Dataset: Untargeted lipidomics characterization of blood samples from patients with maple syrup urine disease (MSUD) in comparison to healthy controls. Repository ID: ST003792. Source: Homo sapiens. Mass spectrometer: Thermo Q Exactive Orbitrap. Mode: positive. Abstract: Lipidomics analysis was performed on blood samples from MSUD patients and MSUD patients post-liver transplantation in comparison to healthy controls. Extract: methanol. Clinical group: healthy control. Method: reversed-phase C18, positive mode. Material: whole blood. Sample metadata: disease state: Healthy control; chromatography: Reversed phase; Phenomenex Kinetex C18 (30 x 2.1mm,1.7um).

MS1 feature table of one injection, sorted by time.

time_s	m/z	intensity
48	298.2743	3.1e4
48	367.2483	2.9e4
48	203.1506	2.0e4
48	985.4837	1.9e4
48	245.2267	1.3e4
48	232.1546	1.2e4
48	173.1287	1.1e4
48	128.1073	1.0e4
49	614.1823	2.3e5
49	1231.3480	5.5e4
49	484.2548	4.9e4
49	736.1363	2.5e4
49	321.2413	2.5e4
49	542.3091	2.5e4
49	627.1684	2.1e4
49	261.2215	1.7e4
49	429.2042	1.6e4
49	760.2238	1.5e4
49	202.0562	1.3e4
49	384.3347	1.0e4
50	657.2035	1.3e5
50	1249.3584	2.8e4
50	563.2661	2.5e4
50	298.1876	2.3e4
50	386.2903	1.7e4
52	304.3001	1.1e5
52	522.2385	2.9e4
52	251.1276	1.9e4
52	203.0767	1.3e4
52	144.9823	1.2e4
53	546.2833	1.3e5
53	698.1803	9.3e4
53	621.3037	5.7e4
53	603.2938	5.1e4
53	638.3304	4.6e4
53	522.2834	2.7e4
53	738.3829	2.6e4
53	222.1141	1.3e4
54	230.2481	1.7e5
54	422.3267	1.0e5
54	752.3983	2.6e4
54	465.3586	2.0e4
54	173.0923	1.6e4
54	221.1538	1.4e4
54	420.3191	1.4e4
54	633.1788	1.3e4
54	150.0916	1.1e4
54	196.1263	1.1e4
54	271.1533	1.1e4
54	1223.6004	1.1e4
54	200.1647	1.0e4
56	666.3982	9.1e4
56	784.3822	6.4e4
56	682.3563	4.9e4
56	371.3260	4.0e4
56	417.3366	3.4e4
56	208.1334	1.4e4
56	222.0552	1.3e4
56	763.3026	1.2e4
56	290.1599	1.1e4
57	696.3722	1.4e5
57	544.3040	1.9e4
58	596.3560	1.4e5
58	812.4130	4.2e4
58	327.2529	1.3e4
59	264.2687	2.4e5
59	506.2649	1.6e5
59	542.3246	1.4e5
59	362.2455	9.8e4
59	402.2382	9.7e4
59	418.2119	6.2e4
59	724.4002	5.6e4
59	314.2691	3.9e4
59	680.4132	3.7e4
59	323.2581	3.0e4
59	305.2475	2.1e4
59	337.2139	2.1e4
59	282.2792	1.7e4
59	307.2631	1.6e4
59	288.1807	1.5e4
59	233.1496	1.1e4
61	610.3717	3.6e5
61	518.3245	1.7e5
61	299.2582	5.2e4
61	478.3244	5.0e4
61	624.3506	4.8e4
61	459.2509	4.6e4
61	272.2585	1.5e4
61	209.1538	1.4e4
61	449.3629	1.3e4
61	758.5696	1.3e4
62	574.3523	2.2e5
62	344.2798	1.4e5
62	309.2424	1.4e5
62	365.2091	8.5e4
62	277.2163	6.6e4
62	433.3315	6.4e4
62	694.4288	6.1e4
62	475.3785	4.7e4
62	696.4448	4.7e4
62	710.3875	3.6e4
62	291.2319	3.1e4
62	387.1367	2.9e4
62	344.2265	2.3e4
62	738.4168	1.9e4
62	300.2899	1.4e4
62	232.1545	1.3e4
62	134.1177	1.1e4
62	402.3217	1.1e4
63	426.2617	1.9e5
63	554.3093	9.9e4
63	708.4443	9.7e4
63	476.2772	4.3e4
63	385.3064	3.5e4
63	1207.6068	1.7e4
65	498.2829	3.6e5
65	573.3037	2.2e5
65	626.3303	1.9e5
65	736.4038	5.0e4
65	214.2530	2.1e4
65	316.2847	2.1e4
65	690.4341	1.9e4
65	331.2633	1.6e4
65	139.9880	1.5e4
65	204.1230	1.4e4
66	722.4601	1.2e5
66	398.3419	9.4e4
66	720.4443	3.2e4
66	652.3825	3.1e4
66	374.3265	1.9e4
66	142.0500	1.3e4
66	315.1224	1.1e4
67	386.3265	2.3e5
67	532.2803	2.2e5
67	512.3350	2.1e5
67	516.3064	1.1e5
67	404.2539	5.6e4
67	431.3156	2.1e4
67	298.2742	2.1e4
67	1198.5900	1.6e4
67	193.1225	1.5e4
69	846.5486	1.0e5
69	1010.5383	6.9e4
69	394.2714	5.8e4
69	227.2233	3.3e4
69	139.0948	2.2e4
69	170.1177	1.7e4
69	185.1175	1.5e4
69	181.1700	1.4e4
69	264.1723	1.4e4
69	262.1651	1.4e4
69	353.2684	1.3e4
69	186.1490	1.3e4
70	452.2771	4.0e5
70	448.3419	3.6e5
70	753.4478	1.4e5
70	325.2373	7.6e4
70	594.3407	7.0e4
70	293.2110	6.9e4
70	599.3193	5.5e4
70	176.1395	4.3e4
70	298.3468	4.1e4
70	581.3072	3.4e4
70	470.2883	3.2e4
70	311.2581	2.3e4
70	301.2374	1.9e4
70	205.1107	1.8e4
70	153.1024	1.3e4
71	734.4599	2.6e4
71	484.3994	1.8e4
73	568.3398	3.5e5
73	417.2781	3.0e5
73	360.2566	2.4e5
73	462.2980	1.6e5
73	428.2771	1.6e5
73	313.2736	1.3e5
73	520.2809	8.5e4
73	804.5013	4.0e4
73	560.8191	2.6e4
73	144.1020	2.0e4
73	844.4961	1.9e4
73	352.3211	1.8e4
73	868.5334	1.5e4
74	582.2953	2.3e5
74	412.3420	1.8e5
74	566.3218	1.7e5
74	361.2736	7.0e4
74	337.2736	4.2e4
74	555.3076	3.7e4
74	213.1598	3.1e4
74	546.2812	3.0e4
74	913.4586	2.5e4
74	327.0779	2.2e4
74	237.1850	2.2e4
74	186.1126	2.1e4
74	302.1962	2.1e4
75	578.3930	3.5e5
75	674.2300	1.3e5
75	152.0473	1.2e5
75	274.2739	9.7e4
